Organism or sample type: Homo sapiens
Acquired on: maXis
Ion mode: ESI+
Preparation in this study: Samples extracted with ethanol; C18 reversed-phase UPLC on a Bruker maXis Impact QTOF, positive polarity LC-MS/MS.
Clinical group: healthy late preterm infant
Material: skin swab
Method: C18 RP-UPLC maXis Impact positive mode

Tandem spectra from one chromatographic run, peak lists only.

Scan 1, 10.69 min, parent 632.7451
intense (>50%)	629.097; 629.433; 629.766
moderate (15-50%)	630.101
faint (<15%)	286.887; 628.762; 630.439

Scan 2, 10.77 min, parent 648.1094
intense (>50%)	648.111
moderate (15-50%)	337.106
faint (<15%)	99.083; 117.090; 155.079; 175.138; 232.112; 338.112; 351.233; 380.250; 389.259; 409.263; 438.296; 496.839; 505.332; 563.372

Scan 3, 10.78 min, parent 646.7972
intense (>50%)	337.108
moderate (15-50%)	232.115; 447.290; 563.380; 621.419
faint (<15%)	155.079; 175.138; 203.094; 233.115; 249.057; 351.222; 387.231; 409.264; 496.332; 505.341; 525.363; 554.373; 612.418

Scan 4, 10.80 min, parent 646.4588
intense (>50%)	337.109; 438.290; 447.296
moderate (15-50%)	117.093; 174.067; 175.138; 203.102; 232.115; 233.115; 313.200; 371.242; 380.746; 389.251; 467.313; 467.819; 496.338; 505.334; 506.344; 525.359; 561.369; 563.377; 621.432

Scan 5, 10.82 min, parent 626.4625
intense (>50%)	623.036
moderate (15-50%)	624.038
faint (<15%)	117.092; 175.133; 477.989; 478.993; 540.010; 541.011; 542.017; 559.026; 622.030; 623.379

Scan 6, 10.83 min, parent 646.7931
intense (>50%)	337.105; 447.293; 467.306
moderate (15-50%)	117.093; 174.073; 232.111; 261.137; 331.211; 351.228; 380.250; 389.254; 409.269; 438.291; 438.792; 448.296; 467.811; 487.331; 496.328; 505.334; 563.380; 621.420; 622.425

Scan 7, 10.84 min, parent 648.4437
intense (>50%)	648.444
faint (<15%)	117.089; 155.080; 313.200; 337.106; 338.106; 380.249; 389.255; 409.267; 438.290; 438.792; 447.295; 467.314; 496.328; 496.835; 505.339; 506.337; 554.381; 554.874; 563.380; 621.417; 622.433

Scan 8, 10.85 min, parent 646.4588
intense (>50%)	389.253; 438.288; 447.299; 467.312; 505.344; 563.379; 621.422
moderate (15-50%)	117.091; 155.079; 174.073; 175.135; 203.097; 232.115; 313.199; 337.108; 371.247; 380.248; 409.269; 438.790; 448.299; 496.330; 525.356

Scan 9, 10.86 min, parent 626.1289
intense (>50%)	623.036
moderate (15-50%)	624.039
faint (<15%)	117.092; 477.989; 478.998; 540.011; 541.012; 559.021; 622.032

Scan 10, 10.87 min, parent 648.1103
intense (>50%)	648.110
faint (<15%)	117.093; 175.134; 233.113; 331.214; 337.107; 351.224; 371.244; 380.247; 380.754; 389.256; 409.270; 409.772; 438.293; 447.298; 467.314; 496.328; 505.339; 525.354; 563.381; 621.429; 622.424

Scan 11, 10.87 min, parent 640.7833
intense (>50%)	175.134; 380.247; 389.255; 409.267; 438.290; 438.793; 447.295; 467.310; 496.331; 505.337
moderate (15-50%)	117.092; 313.199; 351.223; 380.752; 409.772; 467.813; 496.837; 525.353; 554.375; 563.381; 638.095; 638.428

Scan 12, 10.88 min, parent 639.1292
intense (>50%)	117.092; 380.247; 389.253; 409.270; 438.290; 438.791; 447.297; 467.311; 496.330; 505.337
moderate (15-50%)	175.135; 186.125; 313.202; 351.226; 371.243; 409.771; 448.302; 467.811; 496.834; 525.355; 563.380; 621.423

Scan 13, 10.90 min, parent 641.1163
intense (>50%)	380.247; 389.255; 409.268; 438.291; 447.297; 467.311; 496.333; 505.339
moderate (15-50%)	117.092; 157.105; 175.134; 233.177; 313.201; 351.226; 380.749; 409.771; 438.792; 467.815; 496.838; 525.353; 563.375; 621.420

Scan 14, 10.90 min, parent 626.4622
intense (>50%)	623.035
moderate (15-50%)	624.037
faint (<15%)	87.046; 115.076; 117.091; 175.134; 477.992; 478.996; 540.003; 541.012; 559.023; 622.034; 623.378

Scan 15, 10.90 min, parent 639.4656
intense (>50%)	117.092; 380.248; 389.253; 409.269; 438.289; 447.295; 467.311; 505.337
moderate (15-50%)	175.135; 313.201; 331.211; 351.226; 371.243; 380.748; 409.770; 438.793; 467.815; 496.333; 496.832; 525.351; 563.380; 621.422

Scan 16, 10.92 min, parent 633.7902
intense (>50%)	108.087; 117.092; 175.134
moderate (15-50%)	87.045; 99.082; 115.075; 137.107; 157.124; 166.126; 233.177; 389.253; 447.293; 505.337; 563.379; 621.422
faint (<15%)	186.126; 195.148; 215.163; 255.159; 288.878; 331.212; 506.337

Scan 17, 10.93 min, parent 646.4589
intense (>50%)	389.254; 438.290; 447.295; 505.340; 563.382; 621.422
moderate (15-50%)	117.092; 174.074; 175.133; 186.124; 232.114; 313.202; 322.206; 337.104; 351.226; 380.251; 380.748; 409.267; 438.789; 467.310; 496.333; 525.360

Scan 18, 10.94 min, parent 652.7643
intense (>50%)	337.107; 649.113; 649.446
moderate (15-50%)	648.778; 649.779
faint (<15%)	174.072; 175.133; 204.091; 233.174; 249.063; 307.102; 338.112; 339.112; 423.197; 447.293; 481.237; 505.343; 563.378; 621.416; 648.449; 650.117; 652.769

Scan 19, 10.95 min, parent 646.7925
intense (>50%)	337.108; 380.249; 389.257; 409.271; 438.289; 447.297; 467.314; 505.339; 563.378; 621.421
moderate (15-50%)	117.093; 174.072; 175.134; 203.094; 232.113; 313.201; 409.770; 438.794; 467.813; 496.332; 525.352; 554.375

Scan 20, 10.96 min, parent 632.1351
intense (>50%)	108.087; 117.092; 157.123; 175.135; 389.255; 447.293; 505.337
moderate (15-50%)	87.046; 99.083; 115.076; 137.105; 166.129; 186.127; 195.151; 233.176; 331.211; 371.240; 448.303; 563.378; 621.421; 629.102; 629.431

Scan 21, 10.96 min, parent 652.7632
intense (>50%)	337.106; 649.114; 649.447
moderate (15-50%)	648.781; 649.778
faint (<15%)	117.092; 174.069; 175.136; 203.097; 207.019; 209.032; 232.114; 309.104; 338.112; 365.144; 447.295; 505.342; 539.279; 563.377; 621.423; 648.445; 650.106

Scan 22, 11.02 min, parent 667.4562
intense (>50%)	667.457
faint (<15%)	155.077; 174.073; 313.198; 350.223; 351.232; 380.246; 387.232; 390.265; 409.275; 437.287; 438.285; 447.295; 467.318; 496.830; 503.327; 505.342; 506.337; 561.369; 563.386; 603.411; 619.390

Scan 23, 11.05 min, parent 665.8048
intense (>50%)	117.091; 203.095; 409.271; 438.288; 447.295; 467.311; 496.330; 496.828; 505.336; 554.380; 563.378
moderate (15-50%)	115.077; 157.123; 174.074; 175.130; 389.257; 438.790; 445.277; 466.291; 467.810; 621.409; 663.477

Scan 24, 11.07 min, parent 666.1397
intense (>50%)	117.093; 174.075; 175.136; 186.125; 313.203; 380.246; 387.237; 389.249; 409.268; 409.769; 438.295; 447.292; 467.315; 467.812; 505.337; 563.381; 621.425
moderate (15-50%)	157.123; 203.093; 438.795; 496.838; 525.361

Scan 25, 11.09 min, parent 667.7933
intense (>50%)	667.791
faint (<15%)	99.082; 117.091; 157.103; 186.124; 351.224; 380.244; 380.750; 389.252; 409.275; 438.291; 438.796; 447.298; 467.312; 467.815; 496.331; 496.834; 505.335; 525.352; 525.859; 563.379; 621.419

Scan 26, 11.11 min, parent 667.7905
intense (>50%)	667.791
faint (<15%)	117.093; 175.134; 313.202; 351.226; 371.245; 380.249; 389.255; 409.266; 409.773; 438.289; 447.293; 448.299; 467.313; 467.815; 496.336; 496.832; 505.338; 525.353; 525.848; 563.378; 621.424

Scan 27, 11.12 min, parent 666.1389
intense (>50%)	117.093; 380.246; 389.255; 409.271; 438.288; 438.792; 447.294; 467.312; 496.333; 505.338; 563.380; 621.420
moderate (15-50%)	175.134; 203.093; 313.201; 351.225; 371.239; 380.750; 409.767; 448.300; 467.811; 622.425

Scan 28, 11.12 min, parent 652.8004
intense (>50%)	337.107
moderate (15-50%)	108.088; 115.075; 117.091; 137.107; 157.124; 166.129; 175.134; 338.111; 389.255; 447.299; 505.336; 563.377; 649.448
faint (<15%)	87.045; 99.082; 157.107; 233.175; 291.217; 331.209; 371.243; 621.420

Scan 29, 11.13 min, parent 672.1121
intense (>50%)	668.460; 668.795
moderate (15-50%)	668.125; 669.128
faint (<15%)	174.071; 203.097; 232.113; 233.112; 249.064; 286.886; 288.883; 365.143; 367.153; 481.235; 505.333; 539.273; 563.377; 655.360; 667.456; 667.803; 668.384; 669.451

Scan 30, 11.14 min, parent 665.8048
intense (>50%)	380.248; 389.255; 409.269; 438.291; 447.295; 467.312; 496.332; 505.337; 563.379; 621.421
moderate (15-50%)	117.092; 157.105; 175.133; 186.127; 233.175; 313.199; 351.227; 467.817; 525.352; 554.366; 564.385; 622.430
